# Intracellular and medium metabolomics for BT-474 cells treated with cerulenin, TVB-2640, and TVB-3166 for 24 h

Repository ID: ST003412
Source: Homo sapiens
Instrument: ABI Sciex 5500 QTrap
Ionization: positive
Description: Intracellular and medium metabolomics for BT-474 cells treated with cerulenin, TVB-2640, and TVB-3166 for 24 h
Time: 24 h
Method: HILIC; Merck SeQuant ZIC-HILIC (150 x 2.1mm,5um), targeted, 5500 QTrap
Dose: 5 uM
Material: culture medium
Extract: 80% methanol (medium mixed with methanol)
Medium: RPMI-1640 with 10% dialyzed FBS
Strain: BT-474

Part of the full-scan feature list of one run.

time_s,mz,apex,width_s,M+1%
222,86.096,1.1e5,13,-
262,86.096,6.1e6,13,-
262,69.070,5.7e6,12,-
265,456.800,2.6e2,11,-
364,122.027,8.7e5,48,-
382,90.055,1.7e6,9,-
416,76.039,5.1e5,11,-
454,122.027,1.1e6,55,-
605,60.080,7.6e4,17,-
